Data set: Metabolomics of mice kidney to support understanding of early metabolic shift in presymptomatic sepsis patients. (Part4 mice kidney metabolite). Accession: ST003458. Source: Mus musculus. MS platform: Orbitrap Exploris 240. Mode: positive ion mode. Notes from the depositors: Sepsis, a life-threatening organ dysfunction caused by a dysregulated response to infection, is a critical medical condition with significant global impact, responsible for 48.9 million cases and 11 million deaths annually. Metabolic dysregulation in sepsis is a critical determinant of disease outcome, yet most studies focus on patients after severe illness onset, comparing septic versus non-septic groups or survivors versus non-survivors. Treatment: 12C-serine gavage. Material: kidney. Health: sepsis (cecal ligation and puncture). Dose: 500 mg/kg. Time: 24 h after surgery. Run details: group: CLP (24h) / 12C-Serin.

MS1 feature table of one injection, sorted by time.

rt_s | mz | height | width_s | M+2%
555 | 675.653 | 8.7e5 | 9 | -
555 | 747.984 | 8.1e5 | 14 | -
555 | 786.865 | 7.8e5 | 5 | -
555 | 790.757 | 7.7e5 | 5 | -
555 | 709.585 | 7.6e5 | 8 | -
555 | 747.826 | 6.8e5 | 12 | -
555 | 886.104 | 6.6e5 | 12 | -
555 | 749.349 | 6.6e5 | 13 | -
555 | 745.982 | 6.0e5 | 3 | -
555 | 792.309 | 5.9e5 | 7 | -
555 | 749.244 | 5.5e5 | 8 | -
555 | 746.247 | 5.3e5 | 13 | -
555 | 837.271 | 4.9e5 | 9 | -
555 | 887.727 | 4.8e5 | 17 | -
555 | 835.864 | 4.8e5 | 6 | -
555 | 712.231 | 4.5e5 | 3 | -
555 | 833.923 | 4.1e5 | 11 | -
555 | 415.210 | 4.1e5 | 4 | -
555 | 752.081 | 4.0e5 | 4 | -
555 | 712.931 | 3.6e5 | 7 | -
555 | 712.831 | 3.4e5 | 3 | -
555 | 887.977 | 3.1e5 | 7 | -
556 | 709.085 | 1.8e6 | 7 | -
556 | 709.436 | 1.7e6 | 9 | -
556 | 787.760 | 1.6e6 | 8 | -
556 | 292.248 | 1.3e6 | 4 | -
556 | 675.463 | 1.3e6 | 3 | -
556 | 675.510 | 1.2e6 | 11 | -
556 | 746.931 | 1.1e6 | 7 | -
556 | 886.478 | 1.1e6 | 8 | -
556 | 945.376 | 1.1e6 | 5 | -
556 | 465.249 | 1.0e6 | 4 | -
556 | 788.317 | 1.0e6 | 10 | -
556 | 712.082 | 8.5e5 | 5 | -
556 | 789.425 | 7.3e5 | 9 | -
556 | 946.777 | 7.1e5 | 8 | -
556 | 713.080 | 6.5e5 | 5 | -
556 | 363.311 | 6.4e5 | 5 | -
556 | 837.388 | 6.3e5 | 12 | -
556 | 579.404 | 6.0e5 | 3 | -
